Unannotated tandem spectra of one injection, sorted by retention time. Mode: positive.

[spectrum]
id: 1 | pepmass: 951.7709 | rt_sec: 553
m/e;Int.
101.0761;21
158.9642;22
200.9539;33
226.9486;100
270.9758;25
277.2129;23
294.9272;21
336.9348;39
349.2340;92
350.2403;49
362.9494;25
669.4934;55
670.5054;34
813.5288;24

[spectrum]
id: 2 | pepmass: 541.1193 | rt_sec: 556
m/e;Int.
135.0092;1
167.0582;1
200.9521;2
299.0533;1
300.0535;1
301.0548;1
541.1187;100

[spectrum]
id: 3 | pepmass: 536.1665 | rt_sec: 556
m/e;Int.
149.0453;11
167.0581;43
225.0441;10
226.0487;5
239.0984;14
281.0482;12
299.0615;100
300.0617;35
301.0584;16
344.9792;17
345.9720;8
359.0223;15
415.0357;17
416.0388;5

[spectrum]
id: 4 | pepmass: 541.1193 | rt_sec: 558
m/e;Int.
135.0071;2
167.0585;1
200.9543;3
239.1017;1
299.0612;1
300.0547;1
301.0626;1
541.1198;100

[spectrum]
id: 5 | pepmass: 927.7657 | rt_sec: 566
m/e;Int.
200.9546;10
216.9264;12
226.9547;28
294.9374;10
349.2346;30
350.2397;6
351.2542;21
352.8938;8
430.9112;9
669.5032;10
923.7884;7
924.7858;7
925.7347;57
927.7636;100

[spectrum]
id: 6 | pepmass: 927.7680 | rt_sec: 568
m/e;Int.
200.9570;10
216.9258;12
226.9447;10
336.9270;9
349.2376;19
350.2467;7
351.2485;30
643.4761;7
669.5101;13
923.7707;13
924.7829;11
925.6212;9
925.7504;64
927.7684;100

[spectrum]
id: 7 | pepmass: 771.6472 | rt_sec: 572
m/e;Int.
95.0912;6
155.1487;8
158.9683;25
184.0777;32
200.9630;9
218.9191;9
224.9113;7
226.9532;100
294.9415;10
341.3082;13
362.8646;6
362.9205;13
430.9154;12
771.6533;27

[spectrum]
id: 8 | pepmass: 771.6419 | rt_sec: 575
m/e;Int.
158.9716;10
184.0755;15
200.9512;8
204.1828;6
226.9517;100
227.9572;7
294.9430;14
341.2950;10
362.9253;19
430.8765;6
430.9147;7
493.4175;5
549.4692;6
771.6320;25

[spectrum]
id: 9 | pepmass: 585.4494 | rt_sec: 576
m/e;Int.
107.9713;5
135.0111;5
175.0265;5
176.0709;9
200.9629;13
216.9272;7
226.9587;8
258.9023;6
366.9279;6
511.3143;5
511.3945;6
529.3954;9
530.4033;7
585.4495;100

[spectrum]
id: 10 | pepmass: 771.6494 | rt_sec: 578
m/e;Int.
158.9684;22
184.0711;13
216.9048;5
216.9313;5
226.8981;5
226.9507;100
227.9604;6
228.1805;5
294.9408;5
362.9212;16
430.9182;7
467.4036;7
549.4484;5
771.6526;16

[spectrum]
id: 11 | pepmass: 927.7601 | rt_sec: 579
m/e;Int.
216.9240;10
226.9520;11
321.2411;4
349.2337;11
350.2478;4
351.2516;23
352.2477;7
643.4846;5
645.5075;6
671.5184;10
923.7750;14
924.7459;17
925.7513;32
927.7664;100

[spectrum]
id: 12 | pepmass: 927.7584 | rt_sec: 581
m/e;Int.
223.0672;6
226.9554;14
321.2282;5
349.2351;9
351.2501;22
352.2455;6
371.1005;6
641.5090;5
643.4987;5
671.5275;9
923.7646;17
924.7739;18
925.7513;35
927.7685;100

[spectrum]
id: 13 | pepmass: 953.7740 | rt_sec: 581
m/e;Int.
226.9530;31
349.2310;19
351.2426;17
352.2592;15
410.8582;12
433.0910;9
541.0734;9
541.1346;17
669.4991;15
671.4937;15
951.5485;9
951.5891;12
951.7498;64
953.7834;100

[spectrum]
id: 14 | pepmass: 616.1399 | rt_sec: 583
m/e;Int.
167.0579;6
239.0947;10
240.0937;6
241.0939;7
286.0060;5
287.0096;6
301.0529;6
305.0167;5
355.0674;4
356.0746;5
357.0700;9
358.0650;7
359.0659;6
616.1395;100

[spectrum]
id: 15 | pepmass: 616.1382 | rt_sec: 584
m/e;Int.
167.0611;9
239.0956;8
240.1006;4
241.0948;8
287.0015;7
299.0609;4
301.0466;4
302.0587;7
355.0677;5
356.0711;5
357.0607;11
358.0697;7
421.9881;4
616.1392;100

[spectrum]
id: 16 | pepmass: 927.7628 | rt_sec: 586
m/e;Int.
216.9254;10
226.9519;10
349.2287;11
351.2480;21
352.2569;8
641.5225;7
642.5114;6
645.5009;6
671.5331;8
923.7628;17
924.6846;7
924.7798;28
925.7507;28
927.7712;100

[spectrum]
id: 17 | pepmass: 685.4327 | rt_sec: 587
m/e;Int.
685.4329;100

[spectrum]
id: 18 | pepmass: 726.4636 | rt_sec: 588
m/e;Int.
685.4337;100
686.4362;45
687.4427;11

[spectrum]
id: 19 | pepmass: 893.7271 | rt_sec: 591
m/e;Int.
216.9130;27
226.9546;93
321.2307;67
577.5100;40
599.4613;37
611.4686;23
613.4741;25
615.4879;58
639.4974;36
641.4908;23
641.5256;35
642.5336;25
823.6793;23
893.7244;100

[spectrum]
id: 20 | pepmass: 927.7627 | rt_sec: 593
m/e;Int.
226.9582;8
321.2397;7
351.2500;37
352.2548;11
641.5027;9
642.5269;5
645.5060;8
646.5288;5
671.5092;7
672.5281;5
923.7673;24
924.7742;32
925.7685;31
927.7607;100

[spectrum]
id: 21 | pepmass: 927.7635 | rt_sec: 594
m/e;Int.
226.9525;6
321.2355;8
349.2372;5
351.2492;22
352.8963;5
641.5157;6
642.5215;7
645.5159;6
646.5137;5
671.5248;5
923.7753;20
924.7742;39
925.7629;26
927.7600;100

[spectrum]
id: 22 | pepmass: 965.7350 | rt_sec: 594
m/e;Int.
158.9634;7
216.9260;11
226.9539;38
299.1876;7
321.2427;13
362.9244;9
420.8792;13
422.8891;8
489.8973;7
641.4964;9
897.6587;23
897.7527;100
898.7527;51
899.7430;25

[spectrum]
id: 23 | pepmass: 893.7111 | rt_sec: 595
m/e;Int.
158.9702;22
226.9522;52
317.2073;41
319.2159;36
321.2376;87
577.4532;25
599.4868;39
613.4874;51
615.4620;32
615.5026;42
639.4996;31
641.4821;38
642.5048;29
893.7186;100

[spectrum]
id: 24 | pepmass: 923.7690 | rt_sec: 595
m/e;Int.
226.9443;5
321.2083;5
321.2400;15
349.2335;6
351.2520;12
603.5268;6
639.4749;4
641.4506;5
641.5076;26
642.4981;7
645.5054;6
671.5084;6
921.7539;11
923.7680;100

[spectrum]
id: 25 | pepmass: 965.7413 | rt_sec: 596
m/e;Int.
158.9752;6
216.9212;6
226.9509;37
321.2462;9
326.9528;6
346.2468;6
412.8647;6
556.8564;8
685.4426;7
895.7259;15
897.7476;100
898.7709;50
899.7836;11
901.7560;6

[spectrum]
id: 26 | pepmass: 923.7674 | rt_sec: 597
m/e;Int.
226.9520;10
319.2155;6
321.2363;12
351.2491;19
625.5234;6
639.4874;5
641.4595;5
641.5147;19
642.5214;6
643.4938;5
645.5019;6
671.5325;8
921.7103;7
923.7607;100

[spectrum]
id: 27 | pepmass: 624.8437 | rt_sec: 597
m/e;Int.
158.9641;7
200.9529;6
216.9244;7
218.9244;6
226.9523;10
351.9467;5
413.9832;6
475.9901;9
477.9802;8
539.9949;11
558.0095;6
622.0254;100
622.9454;6
623.0291;14

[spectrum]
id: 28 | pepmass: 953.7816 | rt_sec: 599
m/e;Int.
200.9579;8
226.9414;6
265.2535;6
270.9764;10
351.2481;26
430.8962;7
669.4398;5
669.5076;6
671.5237;20
672.5365;6
897.7512;13
898.7361;6
951.7595;14
953.7739;100

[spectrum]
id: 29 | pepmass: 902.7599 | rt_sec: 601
m/e;Int.
158.9660;9
226.9562;35
294.9405;10
321.2357;11
351.2557;19
352.2590;12
362.9308;15
642.5197;17
897.7469;16
898.6510;13
898.7625;100
899.7503;79
900.7432;20
902.7533;60

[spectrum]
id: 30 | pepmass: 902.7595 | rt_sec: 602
m/e;Int.
158.9715;17
226.9512;47
321.2367;15
351.2511;30
430.9082;14
617.4883;10
642.5002;13
645.4832;12
646.5168;11
898.6531;22
898.7593;100
899.7661;71
900.7556;24
902.7467;42

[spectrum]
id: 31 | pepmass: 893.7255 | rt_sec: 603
m/e;Int.
226.9560;18
319.2226;61
321.2419;100
339.2909;23
352.8958;18
577.5176;27
599.4935;14
601.5286;22
613.4727;29
615.4855;43
641.5012;54
823.6639;14
824.6549;15
824.6903;17

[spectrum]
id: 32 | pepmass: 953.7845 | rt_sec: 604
m/e;Int.
216.9257;4
226.9594;12
350.2467;4
351.2090;10
351.2479;33
352.2604;4
669.5307;5
671.5270;25
672.5302;7
897.7275;16
897.7676;11
898.7490;4
951.7606;10
953.7791;100

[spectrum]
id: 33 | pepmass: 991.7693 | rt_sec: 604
m/e;Int.
158.9740;7
226.9563;11
324.1259;6
354.9808;7
362.9197;7
921.7579;11
923.7144;27
923.7762;100
924.7318;25
924.7902;47
925.7734;16
926.7579;10
927.7789;13
987.7916;8

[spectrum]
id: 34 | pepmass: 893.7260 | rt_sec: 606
m/e;Int.
216.9113;18
226.9555;48
317.2105;26
319.2256;68
321.2374;100
420.8782;17
599.5065;28
601.5131;51
613.4843;40
615.4900;44
639.5026;19
641.5111;61
823.7040;22
893.7204;70

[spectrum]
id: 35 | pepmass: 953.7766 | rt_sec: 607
m/e;Int.
135.0088;4
226.9539;10
351.2507;30
352.2513;5
671.4037;5
671.5231;20
672.5280;8
895.7377;6
897.7386;6
898.7975;4
951.6629;5
951.7230;4
951.7816;17
953.7861;100

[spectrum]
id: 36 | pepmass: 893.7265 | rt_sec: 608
m/e;Int.
226.9532;54
293.1899;20
317.2050;40
319.2197;100
321.2429;78
577.5219;49
613.4652;21
613.4954;21
615.4905;66
616.5085;22
639.4469;22
639.4843;29
641.5128;100
893.7275;79

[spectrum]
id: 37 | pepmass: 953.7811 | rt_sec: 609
m/e;Int.
226.9504;7
351.2468;43
352.2501;8
649.5453;4
671.3406;4
671.5262;18
672.5094;9
672.5386;8
897.7581;11
898.7382;4
951.5955;4
951.6404;4
951.7462;14
953.7706;100

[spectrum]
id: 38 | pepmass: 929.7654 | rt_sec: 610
m/e;Int.
226.9511;6
351.2462;29
352.2551;11
645.5293;6
671.5309;9
672.5085;6
871.7194;5
925.7019;4
925.7794;10
926.7814;11
927.4963;3
927.5585;5
927.7618;100
929.7715;18

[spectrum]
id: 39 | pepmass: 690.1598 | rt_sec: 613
m/e;Int.
158.9678;9
167.0627;10
216.9183;9
225.0502;9
226.9536;27
239.1002;12
285.0158;8
359.0381;12
360.0263;10
361.0178;14
432.0912;9
686.4376;12
687.4401;8
690.1586;100

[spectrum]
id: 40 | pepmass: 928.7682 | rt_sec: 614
m/e;Int.
226.9495;9
321.2411;20
322.2429;12
351.2469;44
642.5200;16
643.5067;9
645.5127;19
671.4824;13
671.5183;15
923.7707;10
924.7758;67
925.7723;69
926.7805;40
928.7703;100

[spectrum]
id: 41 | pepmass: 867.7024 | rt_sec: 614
m/e;Int.
200.9563;31
226.9552;50
293.2002;18
319.2200;82
320.2212;18
321.2319;47
551.5150;14
587.4580;25
611.4686;16
613.4831;100
614.4660;16
615.5021;17
797.6784;16
867.7089;43

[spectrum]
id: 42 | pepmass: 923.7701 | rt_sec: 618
m/e;Int.
226.9553;3
319.2129;5
321.2401;14
322.2490;3
351.2459;8
625.5352;3
626.5106;2
639.4944;6
640.4974;2
641.5132;17
642.5083;8
671.5216;3
921.7465;16
923.7703;100

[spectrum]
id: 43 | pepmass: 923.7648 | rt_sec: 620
m/e;Int.
226.9523;3
319.2230;9
321.2362;17
322.2462;3
351.2515;4
601.5047;3
603.5268;5
625.5211;4
639.4952;6
641.5123;15
642.5025;7
645.5042;3
921.7462;21
923.7661;100

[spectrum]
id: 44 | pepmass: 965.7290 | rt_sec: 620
m/e;Int.
226.9614;8
321.2440;11
346.2393;12
420.8869;9
641.5037;8
895.6688;11
895.7372;18
896.6361;7
896.7118;14
897.5853;10
897.7559;100
898.7408;48
899.6893;8
899.7620;21

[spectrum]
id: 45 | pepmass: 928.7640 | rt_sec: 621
m/e;Int.
226.9527;17
321.2396;11
322.2443;10
351.2480;52
352.2516;12
642.5137;25
645.4871;19
671.5258;17
924.7020;24
924.7693;81
925.6128;14
925.7632;53
926.7689;37
928.7628;100

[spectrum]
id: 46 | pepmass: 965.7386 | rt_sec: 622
m/e;Int.
216.9251;8
226.9505;11
321.2369;6
895.7327;22
896.7334;20
897.5489;7
897.6185;11
897.6827;31
897.7519;100
898.7545;56
899.6095;6
899.7526;26
900.7650;7
962.7549;7

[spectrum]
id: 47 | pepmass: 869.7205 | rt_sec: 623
m/e;Int.
226.9537;13
317.2228;4
319.2256;22
320.2227;7
321.2394;16
337.2416;4
551.4999;7
574.4917;4
613.4713;16
614.4762;7
615.4932;18
616.4838;5
867.7043;5
869.7179;100

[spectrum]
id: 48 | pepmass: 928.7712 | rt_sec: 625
m/e;Int.
226.9478;12
321.2485;18
351.2508;30
642.5047;19
643.5030;17
645.4991;13
671.5034;12
672.5201;10
924.7739;68
925.7795;70
926.7168;14
926.7661;20
926.8079;20
928.7800;100

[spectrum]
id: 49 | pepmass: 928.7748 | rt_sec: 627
m/e;Int.
226.9601;15
321.2481;18
351.2530;52
352.2495;14
642.5104;10
645.4957;8
646.5178;8
671.5290;20
924.6613;11
924.7710;60
925.6955;23
925.7657;61
926.7673;20
928.7712;100

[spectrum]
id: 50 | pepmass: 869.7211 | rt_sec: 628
m/e;Int.
226.9557;29
294.9380;5
319.2268;25
321.2395;16
362.9171;5
551.5167;6
552.5046;4
613.4709;16
614.4630;9
615.5035;15
616.4930;7
867.6680;5
867.7200;7
869.7225;100

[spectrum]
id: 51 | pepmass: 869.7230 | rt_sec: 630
m/e;Int.
158.9667;6
226.9533;22
293.2064;7
319.1731;6
319.2242;32
321.2404;23
362.9207;7
551.4965;9
587.4529;6
613.4798;22
614.4866;10
615.4965;18
867.7085;7
869.7217;100

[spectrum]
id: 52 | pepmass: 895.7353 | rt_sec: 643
m/e;Int.
226.9564;7
319.2256;25
320.2216;6
321.2357;7
577.5119;4
613.4713;7
614.4778;5
615.5051;4
639.4849;10
640.5006;5
641.5000;6
893.6847;6
893.7438;4
895.7351;100

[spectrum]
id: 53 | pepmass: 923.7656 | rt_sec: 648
m/e;Int.
226.9526;18
319.2236;30
320.2299;16
321.2382;14
337.2715;6
603.5192;7
639.4943;23
640.5016;14
641.5022;20
642.4572;5
642.5096;8
921.6089;11
921.7461;87
923.7662;100

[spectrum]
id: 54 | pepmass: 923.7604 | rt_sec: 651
m/e;Int.
158.9670;5
226.9556;8
243.9364;6
319.2192;36
321.2468;13
322.2409;7
351.2386;6
639.4844;14
640.4958;7
641.5109;19
642.5131;6
671.5016;5
921.7509;76
923.7601;100

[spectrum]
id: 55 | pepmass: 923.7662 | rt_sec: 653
m/e;Int.
158.9683;8
226.9529;13
243.9407;5
319.2245;23
320.2282;5
321.2394;14
351.2487;6
447.9035;7
625.5184;9
639.4937;23
640.4916;8
641.5089;14
921.7495;71
923.7646;100

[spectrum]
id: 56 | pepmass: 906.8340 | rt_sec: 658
m/e;Int.
158.9685;10
226.8990;8
226.9521;100
227.9576;6
294.9408;13
337.2725;6
362.9259;57
363.9354;7
430.9095;19
498.8910;11
566.8889;6
902.7596;8
903.7359;9
904.7537;7

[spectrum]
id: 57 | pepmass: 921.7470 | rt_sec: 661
m/e;Int.
158.9704;5
226.9534;24
319.2214;32
320.2165;7
321.2292;8
603.5401;5
604.5294;5
625.5306;5
639.4963;19
640.4857;9
641.5097;8
642.5073;5
919.7407;9
921.7556;100

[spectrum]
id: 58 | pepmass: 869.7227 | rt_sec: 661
m/e;Int.
158.9657;7
226.9530;65
291.1935;8
319.2216;50
320.2245;6
362.9276;21
393.8760;6
430.9179;7
573.4745;9
613.4772;33
615.4895;17
616.4717;7
867.7192;10
869.7172;100

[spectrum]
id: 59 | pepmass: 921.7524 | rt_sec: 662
m/e;Int.
226.9591;19
319.1802;5
319.2224;43
321.2381;6
362.9176;4
430.8970;5
601.5060;4
639.4074;5
639.4991;26
640.5070;9
641.5145;13
851.7391;5
919.7581;6
921.7521;100

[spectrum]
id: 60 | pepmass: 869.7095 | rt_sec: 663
m/e;Int.
200.9491;7
226.9520;45
294.9346;8
319.2195;33
320.2188;7
321.2308;10
396.9233;7
430.9004;7
551.5063;8
585.4528;7
613.4754;23
615.4889;19
867.6855;9
869.7196;100

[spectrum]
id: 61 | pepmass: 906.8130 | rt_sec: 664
m/e;Int.
158.9695;15
225.0439;10
226.9516;100
227.9553;10
239.0897;8
294.9021;10
294.9328;17
355.0335;8
355.0656;12
362.9159;29
430.0951;9
430.8780;9
430.9090;34
498.8965;11

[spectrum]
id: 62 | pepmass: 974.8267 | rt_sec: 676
m/e;Int.
158.9682;8
162.0475;5
225.0213;7
226.9026;6
226.9529;100
228.9473;9
294.9371;18
362.9258;63
395.2378;6
430.8752;26
430.9128;33
498.8924;12
702.8700;6
971.8619;6

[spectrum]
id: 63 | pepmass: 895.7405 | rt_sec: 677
m/e;Int.
226.9510;21
317.2104;9
319.1727;7
319.2274;31
320.2184;5
321.2431;8
577.5438;5
613.4822;11
615.4803;13
616.4885;7
639.5086;13
642.5564;5
893.7164;6
895.7321;100

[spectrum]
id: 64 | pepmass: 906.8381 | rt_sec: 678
m/e;Int.
167.0620;7
226.9511;100
227.9522;9
239.0859;8
294.9362;17
298.0251;6
299.0640;9
355.0686;11
359.0264;6
362.9273;39
430.9135;29
431.9158;6
498.8929;7
903.7072;6

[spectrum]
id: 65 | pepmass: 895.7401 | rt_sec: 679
m/e;Int.
226.9581;10
317.2059;9
319.2141;16
320.2292;5
321.2331;9
613.4753;9
615.4929;22
639.4060;6
639.4929;22
640.5001;10
641.5184;14
642.5273;9
893.7140;7
895.7316;100

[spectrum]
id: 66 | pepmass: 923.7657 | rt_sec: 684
m/e;Int.
226.9520;35
243.9396;17
317.2032;13
319.2283;27
320.2328;11
321.2255;15
447.9001;12
625.5192;12
639.4820;25
641.4543;12
641.5036;20
642.4769;9
921.7614;100
923.7601;78

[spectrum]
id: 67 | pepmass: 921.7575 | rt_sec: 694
m/e;Int.
107.9770;7
226.9532;33
243.9513;13
317.2123;32
319.2175;14
321.2361;8
362.9229;15
603.5273;10
639.4227;7
639.4969;12
640.4918;7
641.5120;22
642.5057;8
921.7493;100

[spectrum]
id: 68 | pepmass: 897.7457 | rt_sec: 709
m/e;Int.
226.9519;20
270.9782;7
317.1850;8
317.2143;15
318.1943;7
318.2231;10
319.2225;15
321.2450;7
599.4986;7
615.4979;23
641.5088;16
895.5846;10
895.7336;100
897.7446;67

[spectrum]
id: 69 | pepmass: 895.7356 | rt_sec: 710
m/e;Int.
226.9563;21
317.2124;17
319.2212;13
321.2393;13
431.0921;5
611.4194;7
613.4574;10
615.5082;18
616.4987;6
639.5043;9
641.4626;11
641.5186;22
893.7031;9
895.7316;100

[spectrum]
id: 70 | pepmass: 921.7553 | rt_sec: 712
m/e;Int.
155.1279;6
226.9541;34
243.9403;8
312.0402;6
317.1909;14
321.2318;12
362.9215;11
430.9156;7
637.4763;9
639.4954;14
640.4533;7
641.4635;14
641.5159;11
921.7515;100

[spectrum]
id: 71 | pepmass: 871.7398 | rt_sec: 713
m/e;Int.
158.9638;17
226.9170;15
226.9530;100
294.9220;8
319.2249;12
321.2220;7
321.2582;9
362.9213;12
392.8782;7
430.9160;8
551.5027;7
615.5125;19
869.7207;20
871.7418;36

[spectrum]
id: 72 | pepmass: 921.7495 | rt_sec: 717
m/e;Int.
158.9617;10
226.9551;39
317.2107;35
318.2117;11
319.2207;19
321.2421;15
430.9050;13
447.9052;12
639.4781;18
641.4456;9
641.4783;13
641.5248;18
642.5305;8
921.7608;100

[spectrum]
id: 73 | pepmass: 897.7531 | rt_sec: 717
m/e;Int.
226.9540;33
293.1982;11
317.2081;21
319.2228;19
321.2339;23
420.9398;9
613.4862;12
615.4666;13
615.5042;18
616.4869;10
641.5115;23
895.6392;16
895.7329;100
897.7588;93

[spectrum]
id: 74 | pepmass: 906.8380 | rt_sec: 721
m/e;Int.
158.9684;8
226.9110;12
226.9539;100
227.9624;3
243.9521;3
294.8816;3
294.9469;11
362.9276;32
363.9493;3
430.9151;30
498.9019;11
566.9000;5
626.4555;3
902.7542;3

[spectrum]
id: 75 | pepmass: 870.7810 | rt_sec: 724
m/e;Int.
146.9822;12
158.9669;24
226.9070;9
226.9545;100
227.9609;7
256.9607;17
270.9799;6
294.9380;24
319.2165;7
321.2503;7
362.9290;30
430.8952;18
615.4656;6
867.6466;5

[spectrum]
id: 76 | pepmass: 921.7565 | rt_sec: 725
m/e;Int.
158.9629;13
226.9545;100
243.9518;11
294.9416;12
317.2047;23
321.2452;15
362.9125;17
379.9129;13
447.9063;10
637.4532;14
637.4902;8
639.4858;21
641.5137;14
921.7617;72

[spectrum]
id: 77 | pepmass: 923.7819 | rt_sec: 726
m/e;Int.
158.9645;15
200.9508;16
226.9527;100
243.9425;26
294.9515;15
311.9185;13
317.2028;22
362.9105;15
379.9007;21
380.9561;14
639.4868;24
641.5039;22
921.7495;79
923.7703;36

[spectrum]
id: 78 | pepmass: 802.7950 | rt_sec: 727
m/e;Int.
146.9645;6
158.9671;26
184.0847;8
200.9534;7
216.9293;6
226.9512;100
243.9320;7
294.9441;8
327.2238;6
352.8946;6
362.9238;11
396.9089;9
430.8770;6
430.9153;12

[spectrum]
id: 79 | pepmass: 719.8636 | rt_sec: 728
m/e;Int.
107.9650;8
158.9654;26
174.9568;11
175.9545;11
200.9401;8
226.9528;100
227.9403;8
227.9562;9
243.9437;42
244.9438;10
244.9713;11
362.9103;8
362.9433;8
379.9204;8

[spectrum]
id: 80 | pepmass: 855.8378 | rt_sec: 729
m/e;Int.
158.9563;15
158.9694;18
226.9209;10
226.9543;100
243.9454;29
294.9417;6
310.9310;8
311.9332;7
336.9241;7
362.9224;12
379.9230;11
430.9082;6
447.9036;19
583.8979;7

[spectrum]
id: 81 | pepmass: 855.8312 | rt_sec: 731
m/e;Int.
158.9654;15
200.9538;21
216.9279;6
226.9523;100
243.9386;14
294.9341;8
311.9187;8
336.9186;7
362.9214;6
379.8670;6
379.9112;11
430.8990;13
446.8922;9
447.8820;12

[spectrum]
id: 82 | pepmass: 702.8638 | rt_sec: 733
m/e;Int.
158.9683;20
226.9524;100
227.9545;3
294.9399;4
362.9244;10
430.9109;6

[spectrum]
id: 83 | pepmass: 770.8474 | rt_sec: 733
m/e;Int.
158.9662;15
184.0765;4
226.9524;100
227.9575;5
294.9383;7
362.9229;16
430.9067;9

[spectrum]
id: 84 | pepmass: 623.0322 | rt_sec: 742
m/e;Int.
289.9453;8
331.9569;12
351.9608;9
353.9580;13
393.9737;20
413.9821;23
415.9684;22
455.9870;14
475.9932;35
477.9901;32
540.0075;93
541.0150;21
558.0106;36
623.0349;100

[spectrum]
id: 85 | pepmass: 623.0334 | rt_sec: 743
m/e;Int.
290.9323;8
331.9502;13
351.9596;11
393.9713;24
413.9749;12
415.9707;12
455.9872;19
457.9743;10
475.9979;23
477.9867;37
540.0008;100
541.0123;16
558.0211;35
623.0331;95

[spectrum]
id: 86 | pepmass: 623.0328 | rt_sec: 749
m/e;Int.
289.9449;7
290.9306;7
331.9521;8
351.9549;7
393.9688;22
413.9742;14
415.9701;19
455.9912;18
475.9908;19
477.9885;46
540.0055;100
541.0084;15
558.0187;35
623.0314;100

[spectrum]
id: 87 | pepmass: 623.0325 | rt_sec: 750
m/e;Int.
289.9442;8
331.9537;13
351.9632;9
393.9710;24
413.9731;16
415.9747;14
455.9873;18
457.9865;7
475.9976;25
477.9884;44
540.0051;100
541.0107;12
558.0157;32
623.0316;90

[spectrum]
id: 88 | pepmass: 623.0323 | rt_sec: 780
m/e;Int.
287.9485;6
289.9462;7
331.9519;10
351.9565;9
393.9687;23
413.9763;15
415.9724;15
455.9838;16
475.9955;21
477.9884;39
540.0063;100
541.0128;12
558.0164;29
623.0323;99

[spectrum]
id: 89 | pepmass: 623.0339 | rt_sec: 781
m/e;Int.
289.9476;8
331.9551;12
351.9599;11
393.9715;23
413.9781;14
415.9679;14
455.9882;19
457.9808;8
475.9928;25
477.9883;38
540.0063;100
541.0067;11
558.0199;32
623.0331;96

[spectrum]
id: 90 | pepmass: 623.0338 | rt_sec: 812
m/e;Int.
289.9452;8
331.9561;11
351.9605;9
393.9685;18
413.9740;15
415.9712;14
455.9864;17
457.9807;6
475.9926;18
477.9882;39
540.0074;96
541.0079;10
558.0173;33
623.0330;100

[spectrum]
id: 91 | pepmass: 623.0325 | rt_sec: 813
m/e;Int.
289.9422;8
331.9534;11
351.9576;9
393.9675;23
413.9759;14
415.9713;15
455.9879;20
457.9839;7
475.9927;20
477.9900;40
540.0074;100
541.0114;12
558.0121;28
623.0328;90

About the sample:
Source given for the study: animalia
MS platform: maXis
Preparation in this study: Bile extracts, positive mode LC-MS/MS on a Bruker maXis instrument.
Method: positive mode LC-MS/MS, maXis
Material: bile
Dataset: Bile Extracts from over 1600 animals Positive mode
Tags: Bile Acids, Animals, Bile Salts
